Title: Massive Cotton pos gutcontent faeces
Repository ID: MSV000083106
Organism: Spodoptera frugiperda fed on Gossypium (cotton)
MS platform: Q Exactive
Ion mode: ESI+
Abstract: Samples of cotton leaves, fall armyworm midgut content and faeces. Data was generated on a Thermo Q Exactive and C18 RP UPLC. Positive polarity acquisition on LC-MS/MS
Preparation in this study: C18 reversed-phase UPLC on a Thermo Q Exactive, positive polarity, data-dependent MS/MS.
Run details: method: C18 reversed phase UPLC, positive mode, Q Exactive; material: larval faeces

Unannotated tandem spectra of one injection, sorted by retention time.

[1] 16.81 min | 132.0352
88.0048 (999)
89.0025 (631)
97.0101 (182)
111.0207 (157)
112.0183 (148)
98.0077 (127)
78.9995 (119)
79.9971 (115)
115.9641 (104)
100.0143 (85)
116.9719 (82)
117.9597 (76)
118.9674 (43)
82.0531 (34)

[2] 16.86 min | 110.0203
77.9994 (999)
87.0046 (767)
68.9941 (23)
69.0454 (22)

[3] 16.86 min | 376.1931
335.1664 (999)
333.1507 (227)
376.1927 (94)
331.1354 (47)
237.0572 (31)
283.1150 (22)
353.1765 (21)

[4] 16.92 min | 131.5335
88.0047 (999)
78.9995 (234)
97.0101 (144)
111.0205 (118)
115.9641 (110)
116.9723 (69)
91.0095 (34)
82.0530 (30)
50.9267 (29)
53.9022 (25)

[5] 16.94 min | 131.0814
88.0047 (999)
78.9994 (185)
111.0204 (136)
97.0100 (129)
115.9645 (119)
116.9722 (51)
99.0102 (30)
82.0530 (26)
70.9265 (25)
97.0540 (24)
85.0074 (22)
109.8533 (22)
73.0520 (22)
74.9125 (21)

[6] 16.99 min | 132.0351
88.0048 (999)
89.0025 (594)
111.0207 (207)
97.0101 (146)
78.9994 (110)
115.9642 (106)
112.0182 (88)
98.0077 (84)
117.9596 (74)
79.9972 (74)
100.0142 (62)
116.9720 (57)
51.8946 (29)
91.0090 (28)
54.0675 (26)
117.1222 (24)
51.0569 (23)

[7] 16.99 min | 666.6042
171.0139 (999)
153.0036 (434)
391.3055 (276)
643.5878 (262)
155.0190 (245)
137.0086 (175)
194.0298 (86)
121.0136 (43)
625.5753 (41)
414.3217 (35)
389.2882 (35)
178.0346 (31)
162.0400 (29)
165.9619 (24)
512.9193 (23)
131.0079 (22)
360.9236 (22)
59.0820 (21)
239.9962 (21)
440.4935 (21)
344.3106 (20)
173.0175 (20)
140.8224 (20)
123.0695 (20)

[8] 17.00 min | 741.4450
699.4606 (999)
184.0732 (342)
428.3643 (229)
419.2216 (123)
165.0913 (112)
337.1667 (108)
189.0058 (99)
699.3978 (90)
255.0634 (84)
213.0530 (79)
143.0362 (67)
727.2923 (63)
447.1921 (60)
219.0679 (58)
229.8849 (58)
281.0791 (58)
398.8073 (56)
241.0480 (56)
375.8780 (55)
388.8403 (55)

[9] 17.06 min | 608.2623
503.2438 (999)
608.2614 (821)
549.2494 (781)
475.2126 (452)
548.2405 (441)
521.2550 (373)
536.2411 (136)
477.2294 (135)
476.2190 (113)
420.2304 (108)
502.2351 (93)
535.2336 (64)
492.2517 (58)
521.2169 (54)
504.2471 (49)
447.2166 (48)
448.2244 (46)
452.2207 (45)
489.2271 (42)
488.2197 (40)
576.2341 (40)
460.2251 (40)
462.2053 (39)
547.2326 (36)
474.2410 (35)
449.2337 (34)
558.2252 (32)
405.2068 (30)

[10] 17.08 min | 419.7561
405.2065 (999)
404.1986 (478)
391.1911 (351)
390.1817 (252)
335.1661 (164)
403.1936 (147)
375.1592 (117)
376.1671 (97)
389.1754 (90)
405.1344 (84)
418.2114 (83)
334.1694 (74)
337.1827 (61)
299.2125 (60)
313.1540 (60)
163.0159 (58)
157.9993 (52)
319.9252 (51)
392.1932 (51)
101.9532 (50)
219.2495 (50)
75.9873 (49)
328.6728 (47)

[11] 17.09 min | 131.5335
88.0048 (999)
78.9995 (213)
111.0205 (164)
115.9644 (147)
97.0099 (117)
86.0854 (34)
126.9134 (33)
116.9718 (32)

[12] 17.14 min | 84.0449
84.0450 (999)
57.0535 (550)
56.0502 (374)
67.0297 (13)

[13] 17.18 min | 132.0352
88.0048 (999)
89.0025 (621)
97.0098 (164)
112.0182 (160)
78.9995 (158)
115.9642 (149)
111.0205 (121)
98.0075 (111)
79.9971 (89)
117.9596 (85)
116.9722 (81)
100.0143 (62)
123.9813 (33)

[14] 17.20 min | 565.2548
550.2574 (999)
477.2288 (294)
463.2127 (232)
435.2187 (180)
549.2504 (179)
505.2213 (135)
523.2715 (106)
449.2333 (96)
535.2324 (84)
450.2398 (71)
478.2365 (65)
523.2321 (61)
521.2167 (60)
476.2207 (49)
407.2230 (43)
421.2366 (41)
495.2751 (41)
538.2566 (37)
539.2654 (35)
462.2043 (31)
539.2246 (27)
420.2314 (26)
449.2009 (25)
475.2113 (25)
521.2556 (24)
465.2273 (24)
422.2113 (23)

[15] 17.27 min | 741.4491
417.2195 (999)
697.4602 (690)
335.1661 (662)
350.1772 (541)
376.1934 (298)
358.1822 (231)
332.1671 (205)
330.1509 (180)
461.2098 (175)
333.1508 (142)
211.0448 (139)
348.1614 (104)
399.2076 (86)
400.1931 (80)
718.6277 (72)
277.1125 (69)
714.4272 (63)
172.0058 (62)
356.1691 (59)
638.4198 (58)
464.3313 (55)
326.1202 (55)
328.1367 (54)
305.9090 (53)
388.8888 (52)
381.6888 (51)
266.3302 (51)
682.9898 (49)

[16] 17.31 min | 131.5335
88.0048 (999)
78.9996 (274)
115.9643 (148)
111.0207 (141)
97.0100 (115)
116.9719 (44)

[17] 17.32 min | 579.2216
535.2707 (999)
579.2183 (290)
517.2229 (251)
533.2556 (145)
461.2314 (50)
447.2172 (43)
489.2647 (35)
434.2096 (32)
506.2315 (32)
547.2322 (30)
506.1918 (29)
460.2245 (29)
489.2263 (29)
551.2277 (25)
517.2612 (23)
507.2371 (23)
507.2752 (21)

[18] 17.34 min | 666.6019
171.0139 (999)
153.0034 (399)
643.5863 (328)
391.3058 (304)
155.0190 (227)
137.0085 (176)
194.0295 (76)
414.3204 (60)
178.0350 (41)
625.5741 (39)
121.0136 (35)
164.0049 (28)
162.0400 (27)
124.8751 (26)
611.4010 (25)
222.9683 (24)
311.6727 (24)
214.2507 (23)
202.9939 (23)

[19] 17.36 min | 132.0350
88.0047 (999)
89.0025 (558)
97.0100 (210)
111.0205 (166)
115.9643 (146)
78.9995 (135)
112.0183 (118)
79.9973 (104)
100.0143 (85)
98.0077 (85)
117.9598 (82)
91.0091 (61)
116.9721 (44)
82.0530 (39)

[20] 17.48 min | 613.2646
565.2442 (999)
465.2275 (591)
580.2657 (464)
579.2581 (411)
613.2660 (355)
503.2436 (352)
480.2515 (227)
481.2222 (219)
479.2435 (128)
496.2466 (116)
521.2538 (103)
537.2507 (87)
495.2388 (73)
491.2074 (67)
552.2718 (61)
493.2585 (55)
504.2490 (52)
250.2417 (43)
523.2373 (43)
184.2085 (43)
252.0733 (41)
421.2376 (40)
377.3116 (39)
177.0475 (39)
239.1367 (37)
88.9871 (35)
305.0026 (35)
546.9389 (34)

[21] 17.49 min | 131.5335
88.0047 (999)
78.9995 (308)
115.9641 (114)
111.0204 (107)
116.9721 (81)
97.0098 (48)
69.0368 (36)
71.0616 (33)
53.0138 (32)

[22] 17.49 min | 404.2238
363.1976 (999)
381.2082 (158)
404.2242 (146)
123.1169 (52)
361.1819 (49)
359.1672 (42)
285.1141 (31)

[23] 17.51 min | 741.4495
417.2194 (999)
335.1664 (735)
697.4597 (582)
350.1770 (561)
376.1931 (343)
358.1817 (275)
211.0445 (246)
332.1669 (231)
330.1512 (191)
333.1514 (164)
461.2090 (110)
348.1604 (105)
210.0475 (97)
209.0477 (95)
718.6278 (93)
328.1349 (71)
463.3262 (69)
399.2082 (60)
346.1460 (58)
277.1118 (51)
464.3290 (50)
504.3441 (43)
254.0840 (42)
400.1916 (39)
172.0052 (39)
647.9554 (36)
303.1272 (34)
72.9378 (34)

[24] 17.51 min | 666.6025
171.0138 (999)
153.0033 (430)
643.5869 (365)
391.3055 (330)
137.0084 (212)
155.0189 (205)
194.0296 (99)
121.0137 (58)
414.3197 (52)
625.5753 (43)
389.2891 (40)
178.0347 (35)
407.2996 (26)
391.2766 (23)
162.0397 (20)

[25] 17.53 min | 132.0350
88.0048 (999)
89.0024 (775)
78.9995 (274)
115.9646 (150)
97.0099 (135)
98.0075 (121)
111.0205 (112)
117.9598 (105)
79.9972 (96)
112.0182 (86)
100.0143 (65)
116.9720 (55)
93.8823 (29)
91.0095 (28)
59.0382 (24)
79.9027 (24)

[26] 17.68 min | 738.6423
209.0478 (999)
461.3296 (203)
715.6267 (157)
193.0531 (56)
211.0635 (34)
73.0474 (32)
463.3444 (24)

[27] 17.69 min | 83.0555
57.0535 (999)
56.0502 (876)

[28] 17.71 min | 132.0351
88.0048 (999)
89.0025 (655)
78.9995 (202)
115.9643 (188)
111.0204 (185)
97.0100 (149)
79.9972 (127)
112.0182 (123)
117.9597 (93)
98.0077 (91)
100.0142 (51)
116.9721 (40)
100.0108 (25)
109.9205 (22)

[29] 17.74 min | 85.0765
85.0766 (999)
68.0501 (183)
58.0658 (98)
61.8997 (26)

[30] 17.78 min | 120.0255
93.0451 (999)
79.0295 (500)
92.0496 (326)
57.9529 (307)

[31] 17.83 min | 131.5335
88.0047 (999)
78.9996 (197)
115.9643 (151)
97.0099 (100)
111.0206 (73)
116.9720 (43)
100.0141 (39)
91.0091 (37)
100.9974 (31)
56.9448 (24)

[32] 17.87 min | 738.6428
209.0477 (999)
461.3290 (223)
715.6263 (178)
193.0530 (61)
73.0474 (29)
463.3440 (29)
211.0633 (27)

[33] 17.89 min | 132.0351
88.0047 (999)
89.0025 (649)
79.9972 (197)
97.0100 (174)
111.0205 (163)
78.9995 (144)
115.9643 (138)
112.0183 (123)
117.9598 (101)
98.0077 (72)
118.9677 (48)
116.9718 (48)
71.0889 (40)
95.9552 (39)

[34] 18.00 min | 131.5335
88.0047 (999)
78.9995 (207)
97.0099 (174)
115.9645 (144)
111.0207 (80)
100.0144 (57)

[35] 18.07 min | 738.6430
209.0479 (999)
461.3295 (251)
715.6268 (200)
193.0532 (72)
73.0474 (36)
211.0635 (32)
463.3444 (28)

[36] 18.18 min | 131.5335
88.0047 (999)
78.9994 (224)
97.0098 (112)
115.9640 (97)
111.0204 (83)
116.9722 (65)
104.9184 (61)
97.0520 (57)
70.9826 (54)

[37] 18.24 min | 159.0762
71.0610 (999)
113.0712 (412)
118.0403 (222)
132.0558 (161)
117.9596 (144)
72.0450 (110)
66.0345 (110)
87.0558 (89)
91.0296 (64)
88.0592 (61)
136.0508 (54)
105.0452 (45)
59.0610 (42)
131.0862 (33)
97.0496 (32)
70.0657 (31)
53.9253 (29)

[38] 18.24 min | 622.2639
550.2583 (999)
535.2332 (283)
566.2518 (267)
565.2441 (262)
477.2270 (211)
537.2492 (180)
551.2284 (160)
622.2625 (150)
507.2381 (142)
523.2349 (115)
106.0504 (103)
386.1507 (102)
465.2270 (96)
554.2527 (89)
522.2620 (87)
549.2487 (82)
538.2589 (80)
479.2050 (79)
582.2490 (78)
563.2648 (77)
521.2571 (70)
83.8655 (66)
462.2048 (62)
93.0068 (56)
358.1536 (56)
493.2200 (56)
148.0383 (55)
365.7602 (54)

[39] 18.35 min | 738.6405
209.0477 (999)
461.3291 (271)
715.6263 (227)
193.0529 (76)
73.0473 (35)
697.6140 (31)
211.0632 (30)
463.3440 (30)

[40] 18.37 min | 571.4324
571.4329 (999)
293.2083 (150)
498.2021 (27)
301.2138 (12)
178.8094 (7)
185.0889 (6)
58.9788 (6)
172.8270 (6)
117.0263 (6)

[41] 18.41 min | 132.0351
88.0047 (999)
89.0024 (705)
111.0206 (189)
78.9995 (167)
112.0182 (161)
97.0099 (156)
115.9641 (139)
79.9972 (98)
117.9597 (82)
98.0076 (75)
100.0144 (56)
54.0345 (55)
105.0449 (50)
76.0939 (37)
105.0041 (36)
106.1371 (34)

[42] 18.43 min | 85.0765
85.0765 (999)
68.0501 (144)
58.0658 (94)
63.9502 (23)
56.0501 (21)

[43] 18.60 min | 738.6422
209.0479 (999)
461.3294 (237)
715.6264 (202)
193.0530 (58)
73.0474 (35)
211.0633 (34)
697.6143 (24)
463.3443 (22)

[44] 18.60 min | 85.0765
85.0766 (999)
68.0501 (170)
58.0658 (60)

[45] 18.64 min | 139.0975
139.0979 (999)
122.0714 (208)
97.0764 (148)
98.0717 (111)
96.0811 (95)
112.0872 (91)
96.0561 (64)
122.0967 (56)
97.0639 (50)
70.0657 (46)
56.0501 (43)
69.0453 (42)
94.0657 (42)
57.0454 (40)
83.0608 (40)
81.0453 (39)
72.0814 (39)
122.0796 (36)
80.0499 (31)
98.0607 (30)
85.0513 (29)
95.0609 (29)
113.9639 (28)
71.0609 (27)
98.0798 (26)
111.0920 (25)
66.0345 (24)
107.0606 (23)

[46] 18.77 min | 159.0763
71.0610 (999)
113.0712 (350)
118.0401 (233)
66.0344 (121)
132.0557 (118)
72.0451 (71)
136.0505 (47)
91.0295 (43)
83.0609 (43)
105.0450 (38)
117.9599 (25)
80.0375 (23)
59.0610 (23)
87.0558 (22)

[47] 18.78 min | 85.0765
85.0766 (999)
68.0500 (123)
58.0658 (72)

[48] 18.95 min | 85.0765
85.0766 (999)
68.0501 (145)
58.0658 (59)
64.9359 (31)

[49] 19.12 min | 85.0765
85.0766 (999)
68.0501 (155)
58.0658 (100)

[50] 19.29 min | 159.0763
71.0610 (999)
113.0712 (328)
118.0402 (198)
66.0345 (125)
132.0558 (97)
72.0450 (73)
136.0508 (48)
83.0609 (33)
91.0295 (29)
117.0663 (25)
87.0558 (24)
67.0297 (23)
119.0478 (23)
88.0591 (21)

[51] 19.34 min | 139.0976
139.0977 (999)
122.0715 (266)
97.0765 (213)
98.0716 (124)
97.0638 (79)
112.0871 (77)
96.0813 (75)
56.0501 (72)
107.0609 (71)
71.0609 (59)
122.0796 (54)
70.0657 (53)
113.9639 (53)
96.0561 (53)
81.0452 (49)
111.0919 (46)
72.0813 (46)
98.0797 (45)
83.0609 (43)
57.0453 (43)
85.0513 (39)
95.0606 (38)
98.0478 (38)
124.0506 (38)
122.0965 (37)
94.0657 (35)
80.0501 (30)
66.0345 (29)
